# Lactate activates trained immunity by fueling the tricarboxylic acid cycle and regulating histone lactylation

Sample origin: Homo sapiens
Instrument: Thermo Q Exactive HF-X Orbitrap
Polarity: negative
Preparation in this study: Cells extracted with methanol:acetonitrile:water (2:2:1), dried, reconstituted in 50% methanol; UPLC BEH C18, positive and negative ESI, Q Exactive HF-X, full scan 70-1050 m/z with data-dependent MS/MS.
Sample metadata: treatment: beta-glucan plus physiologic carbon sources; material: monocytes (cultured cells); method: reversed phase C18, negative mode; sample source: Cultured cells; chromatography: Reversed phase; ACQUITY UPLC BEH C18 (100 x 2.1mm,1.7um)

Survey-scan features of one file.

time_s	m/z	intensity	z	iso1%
147	133.0143	6.0e4	1	7
147	231.9315	4.5e4	1	7
147	257.0777	2.1e4	-	-
147	304.0970	1.0e4	-	-
147	230.0127	1.3e5	1	9
147	338.0368	2.4e4	-	-
147	293.0542	2.1e4	-	-
147	261.1531	1.3e4	-	-
147	185.0091	1.0e4	-	-
147	266.0891	1.0e4	-	-
148	75.0087	8.4e4	-	-
148	164.0594	1.0e4	-	-
148	94.9806	6.6e4	-	-
149	135.0313	3.4e4	-	-
149	346.0556	2.2e4	1	14
149	278.0337	1.1e4	-	-
150	258.1343	3.9e4	1	13
150	164.0685	2.3e4	-	-
150	248.0596	1.2e4	-	-
150	235.9534	1.0e4	-	-
150	75.0087	9.1e4	-	-
150	191.0197	4.1e4	-	-
150	310.0017	3.6e4	1	16
150	196.0727	2.9e4	-	-
150	187.9419	2.6e4	-	-
150	156.0668	1.9e4	-	-
151	174.9561	2.4e5	-	-
151	268.0493	1.1e5	1	8
151	188.9863	8.9e4	1	7
151	122.0248	7.4e4	-	-
151	215.1400	3.0e4	-	-
151	294.0293	4.1e4	-	-
151	291.9411	1.9e4	-	-
151	419.0463	1.6e4	-	-
152	147.0453	1.7e5	1	9
152	219.0144	1.7e4	-	-
152	227.1400	3.4e4	-	-
152	115.0037	1.6e4	-	-
152	299.9730	1.1e4	-	-
152	232.0589	4.7e4	-	-
152	429.0750	3.9e4	-	-
152	172.0986	2.2e4	-	-
152	289.9440	2.2e4	-	-
152	165.0688	2.0e4	-	-
152	145.0507	1.9e4	-	-
152	351.1324	1.6e4	-	-
152	413.1029	1.0e4	-	-
153	218.0127	2.2e4	-	-
153	279.1348	1.5e4	-	-
153	278.0517	1.1e4	-	-
153	362.0168	1.1e4	-	-
154	151.0263	7.7e4	-	-
154	161.0457	3.7e4	1	9
154	164.0762	2.3e4	-	-
154	266.0701	2.0e4	-	-
154	145.0143	1.1e4	-	-
155	112.0517	1.5e5	-	-
155	130.0874	1.2e5	-	-
155	218.9967	2.5e4	-	-
155	124.0404	6.3e4	-	-
155	135.0313	2.1e4	-	-
156	94.9806	8.2e4	-	-
156	284.0653	2.2e4	-	-
156	70.7683	2.2e4	-	-
156	387.0419	1.8e4	-	-
157	240.0004	2.4e4	-	-
157	309.0646	1.7e4	-	-
157	408.0828	1.6e4	-	-
157	145.0507	1.6e4	-	-
157	451.1013	1.4e4	-	-
157	122.0248	7.4e4	-	-
157	231.0443	1.4e4	-	-
158	174.9561	2.8e5	-	-
158	112.9857	7.0e4	-	-
158	140.9862	3.3e4	-	-
158	238.8699	6.7e4	-	-
158	110.9758	2.4e4	-	-
158	76.9700	1.4e4	-	-
159	251.1035	3.5e4	1	16
159	126.0033	9.9e3	-	-
159	88.0404	5.4e4	-	-
159	252.0875	2.2e4	1	14
160	174.9561	2.8e5	-	-
160	187.0976	1.1e5	1	10
160	124.0074	1.9e5	-	-
160	221.0930	3.3e4	1	17
161	151.0262	9.9e4	-	-
161	112.9857	9.5e4	-	-
161	239.8713	3.5e4	1	8
161	232.0283	3.1e4	-	-
161	145.0507	1.6e4	-	-
161	292.1300	1.5e4	1	22
161	229.0286	1.4e4	-	-
161	226.0212	1.1e4	-	-
162	112.0517	1.5e5	-	-
162	88.0404	7.4e4	-	-
162	146.9613	5.1e4	-	-
162	230.0490	4.6e4	1	11
162	236.8703	3.8e4	-	-
162	270.0616	1.8e4	-	-
162	170.0824	1.3e4	-	-
163	233.0123	2.9e4	-	-
163	135.0313	2.5e4	-	-
163	140.9862	3.2e4	-	-
163	220.0284	1.3e4	-	-
164	252.0545	1.5e5	1	8
164	234.8720	5.8e4	-	-
164	124.0074	1.7e5	-	-
164	210.0263	2.4e4	-	-
164	240.8706	9.6e4	-	-
164	122.0248	6.8e4	-	-
164	165.0194	1.3e4	-	-
165	124.0074	1.8e5	-	-
166	261.0547	1.4e4	-	-
166	289.0496	9.8e3	-	-
166	237.8710	6.5e4	-	-
167	180.0336	1.1e4	-	-
167	232.1188	1.0e4	-	-
168	135.0313	2.0e4	-	-
168	102.9568	1.7e4	-	-
168	124.0074	2.0e5	-	-
168	241.0828	1.2e5	1	11
168	287.0882	8.0e4	1	11
168	262.0388	2.9e4	-	-
168	125.0357	2.4e4	-	-
168	357.0889	2.3e4	-	-
168	266.0701	1.8e4	-	-
168	171.0664	1.5e4	-	-
168	199.0071	1.4e4	-	-
168	304.0784	1.4e4	1	26
168	209.0455	1.1e4	-	-
168	320.8862	1.1e4	-	-
169	277.0594	1.4e5	1	11
169	212.9159	1.4e4	-	-
169	202.0543	1.1e4	-	-
169	112.0517	1.6e5	-	-
170	122.0248	6.8e4	-	-
170	264.0544	2.4e4	-	-
170	235.1086	1.8e4	1	17
170	304.9137	1.6e4	-	-
170	220.0648	9.1e4	1	9
170	188.0929	5.8e4	-	-
170	260.0231	1.0e4	-	-
171	172.9911	1.5e5	-	-
171	94.9806	6.7e4	-	-
171	234.0440	1.8e5	1	7
171	341.0846	1.4e5	1	12
171	242.8725	3.8e4	-	-
171	312.0757	1.1e4	-	-
172	124.0074	1.7e5	-	-
172	245.0963	2.7e4	-	-
172	135.0313	2.0e4	-	-
172	258.0438	1.7e4	-	-
172	242.9432	1.4e4	-	-
172	202.0543	1.4e4	-	-
172	291.0655	1.3e4	-	-
172	158.0824	4.1e4	-	-
172	93.0345	3.8e4	-	-
173	178.0509	5.4e4	-	-
173	112.0517	1.6e5	-	-
173	112.9857	1.0e5	-	-
173	172.9866	1.8e4	-	-
173	172.9870	1.7e4	-	-
173	145.0507	1.7e4	-	-
174	93.0346	5.1e4	-	-
174	296.0998	4.4e4	-	-
174	172.9949	1.6e4	-	-
174	328.0450	9.7e3	-	-
175	162.8392	4.5e4	-	-
175	274.0727	1.4e4	-	-
176	160.8422	4.7e4	-	-
176	129.0558	2.4e4	-	-
176	94.0298	2.0e4	-	-
176	93.0346	6.5e4	1	6
176	173.9910	2.4e4	-	-
176	135.0313	1.9e4	-	-
176	189.8581	1.1e4	-	-
177	209.9899	2.1e5	-	-
177	164.8362	1.4e4	-	-
177	245.0599	6.2e4	1	9
178	178.0510	2.2e5	1	9
178	112.9857	9.5e4	-	-
178	146.9387	7.4e4	-	-
178	137.0245	4.5e4	1	10
178	292.1188	2.4e4	-	-
178	217.0174	2.1e4	-	-
178	94.0298	1.7e4	-	-
178	187.8610	1.6e4	-	-
178	180.0666	1.5e4	-	-
178	292.1664	1.1e4	-	-
178	224.0597	2.6e4	-	-
178	134.0612	1.2e4	-	-
179	228.0004	1.0e4	-	-
179	326.9437	1.1e5	-	-
179	312.0947	1.0e5	1	12
179	134.0473	7.7e4	-	-
179	210.0883	7.1e4	1	10
179	183.0492	2.9e4	-	-
179	296.1137	2.6e4	-	-
179	266.0891	2.0e4	-	-
179	145.0507	1.6e4	-	-
179	328.9406	1.2e4	-	-
179	385.9451	1.2e4	-	-
180	302.0659	5.9e4	1	8
180	138.0561	3.2e4	-	-
180	286.9728	3.1e4	1	10
180	203.0174	1.4e4	-	-
180	122.0248	7.6e4	-	-
180	94.0298	2.0e4	-	-
181	113.0245	1.6e4	-	-
181	242.0160	1.0e4	-	-
181	270.0051	1.0e4	-	-
181	112.0517	1.8e5	-	-
181	130.0874	1.1e5	-	-
181	387.9422	1.2e4	-	-
181	165.0558	2.5e4	-	-
182	88.0404	6.3e4	-	-
183	221.0930	3.3e4	-	-
183	164.0355	1.6e4	-	-
183	208.1139	1.9e5	1	11
183	279.1346	1.0e4	-	-
184	75.0087	8.2e4	-	-
184	255.0443	4.3e4	-	-
184	265.1190	2.0e4	1	16
184	135.0313	1.9e4	-	-
185	231.0443	3.5e4	1	8
185	150.0561	1.7e4	-	-
185	167.0562	1.7e4	-	-
185	207.1077	1.3e4	-	-
185	212.0070	1.1e4	-	-
185	122.0248	7.6e4	-	-
185	116.0506	2.2e4	-	-
185	316.1513	1.3e4	-	-
185	161.0457	4.0e4	-	-
185	507.0965	1.3e4	-	-
186	271.0697	7.8e4	1	12
186	333.0403	3.5e4	-	-
186	429.1541	3.1e4	1	23
186	349.0127	2.9e4	1	14
186	261.0409	1.8e4	-	-
186	235.1086	1.4e4	-	-
186	288.0598	1.2e4	-	-
186	213.0018	1.1e4	-	-
186	204.0800	1.1e4	-	-
186	122.0248	7.4e4	-	-
186	209.1044	1.3e4	-	-
186	260.0595	1.3e4	-	-
186	491.1244	1.1e4	-	-
186	323.0413	1.0e4	-	-
186	270.9751	9.8e3	-	-
187	296.9797	1.5e4	-	-
187	145.0620	1.2e4	-	-
187	246.0439	3.5e4	1	10
187	401.0277	1.1e4	-	-
188	271.0755	5.0e4	1	11
188	135.0314	2.2e4	-	-
188	263.0969	8.0e4	1	13
188	281.1075	4.9e4	1	13
189	145.0507	1.5e4	-	-
189	94.9806	5.8e4	-	-
190	88.0404	5.7e4	-	-
190	162.8392	4.4e4	-	-
190	188.0354	1.5e4	-	-
191	172.9580	1.5e5	-	-
191	166.0510	1.0e4	-	-
192	124.0074	2.1e5	-	-
192	146.9613	5.6e4	-	-
192	208.0648	2.1e4	-	-
192	102.9488	2.3e4	-	-
192	247.0279	1.7e4	-	-
192	88.0404	5.4e4	1	5
192	245.0962	1.8e4	-	-
193	227.0131	4.4e4	1	10
193	204.0665	9.0e4	1	9
193	151.0262	8.5e4	-	-
193	274.0387	9.9e3	-	-
194	235.0215	4.0e4	-	-
194	145.0507	1.5e4	-	-
195	124.0074	2.3e5	-	-
195	146.9387	7.1e4	-	-
195	273.0911	1.5e4	-	-
195	167.0212	1.5e4	-	-
195	261.1241	9.8e3	-	-
195	212.9159	1.4e4	-	-
195	304.9137	1.3e4	-	-
196	94.9806	6.4e4	-	-
196	146.9613	5.9e4	-	-
196	243.1347	3.1e4	1	15
196	145.0507	1.6e4	-	-
197	310.1155	1.6e4	-	-
197	222.0804	1.2e4	-	-
197	292.1188	2.3e4	-	-
197	411.1267	1.5e4	-	-
197	145.0507	1.4e4	-	-
199	190.0510	4.0e4	1	9
199	307.1232	1.9e4	-	-
199	582.1914	1.8e4	1	28
199	75.0087	7.8e4	-	-
200	175.9595	1.2e4	-	-
200	299.0438	1.0e4	-	-
200	263.0670	2.0e4	1	15
200	186.1136	3.4e4	1	11
201	135.0313	2.1e4	-	-
201	176.0466	1.8e4	-	-
201	220.0978	1.3e4	-	-
201	203.0020	1.2e4	-	-
201	310.0865	1.0e4	-	-
202	229.1556	3.7e4	1	14
202	124.0074	2.0e5	-	-
202	122.0248	7.3e4	-	-
202	145.0507	1.7e4	-	-
203	146.9387	7.4e4	1	3
203	188.0387	2.7e5	-	-
204	192.0667	1.9e5	1	10
204	263.1034	1.1e5	1	16
204	116.0717	4.9e4	-	-
204	212.0928	1.5e4	-	-
204	260.0537	1.0e4	-	-
204	74.0247	1.8e4	-	-
205	196.0108	1.1e4	-	-
205	246.0439	1.3e4	-	-
206	278.0701	3.8e4	1	10
206	172.0980	2.9e4	-	-
206	273.0548	1.1e4	-	-
207	546.2593	1.1e4	1	28
207	208.0615	1.0e4	-	-
207	355.0240	1.9e4	1	18
207	230.8819	1.0e4	-	-
208	240.8706	7.9e4	-	-
208	135.0313	2.0e4	-	-
208	320.8862	1.3e4	-	-
209	112.9857	1.7e5	-	-
211	188.0354	1.1e4	-	-
211	121.0296	3.4e4	-	-
211	212.0023	2.9e4	-	-
211	135.0313	1.8e4	-	-
211	190.8979	4.8e4	-	-
211	192.8949	2.8e4	-	-
211	218.0491	1.8e4	-	-
211	163.0402	1.2e4	-	-
212	122.0248	7.4e4	-	-
212	299.9447	1.1e4	-	-
213	274.9228	7.4e4	1	6
213	146.9613	5.9e4	-	-
213	272.9257	5.8e4	1	7
213	244.0646	1.8e4	-	-
213	236.9492	1.4e4	-	-
213	101.0244	5.4e4	-	-
213	153.0195	3.6e4	-	-
213	167.0561	1.8e4	-	-
213	238.9463	1.3e4	-	-
213	301.9419	1.0e4	-	-
214	134.0473	1.1e5	1	6
214	284.0553	4.2e4	1	12
214	294.0841	9.2e4	1	10
214	248.0787	6.8e4	1	10
214	214.9486	1.0e4	-	-
215	248.0596	1.2e4	-	-
215	311.0316	1.7e4	-	-
215	180.8997	1.3e4	-	-
216	146.9613	5.9e4	-	-
216	160.0405	2.8e4	-	-
216	189.8581	1.5e4	-	-
217	112.9857	1.9e5	-	-
217	229.1556	5.9e4	1	12
217	227.1400	4.3e4	-	-
217	146.9660	1.7e4	-	-
218	201.1132	1.9e4	1	15
218	140.9862	2.0e4	-	-
218	145.0507	1.4e4	-	-
219	102.9568	3.8e4	-	-
219	191.9949	1.0e4	-	-
219	146.9613	5.7e4	-	-
219	129.9759	2.0e4	-	-
219	104.9539	1.1e4	-	-
219	119.9470	1.1e4	-	-
220	240.9107	5.0e4	-	-
220	183.0047	2.9e4	-	-
220	194.0935	1.3e4	-	-
221	187.8610	2.2e4	-	-
221	145.0507	1.5e4	-	-
221	244.9049	1.1e4	-	-
221	122.0248	7.4e4	-	-
221	232.9179	5.3e4	1	7
221	242.9078	2.7e4	-	-
221	87.0200	1.3e4	-	-
221	267.9298	1.1e4	-	-
221	269.9267	1.1e4	-	-
221	287.0228	1.0e4	-	-
221	240.8706	8.7e4	-	-
221	309.0583	3.6e4	-	-
221	236.9120	1.7e4	-	-
221	184.0979	1.6e4	-	-
221	270.9751	1.2e4	-	-
222	290.0337	1.7e5	1	9
222	274.0388	2.6e4	-	-
222	217.9950	2.4e4	-	-
222	159.1028	1.4e4	-	-
223	101.0244	3.6e4	-	-
223	330.9187	1.1e4	1	29
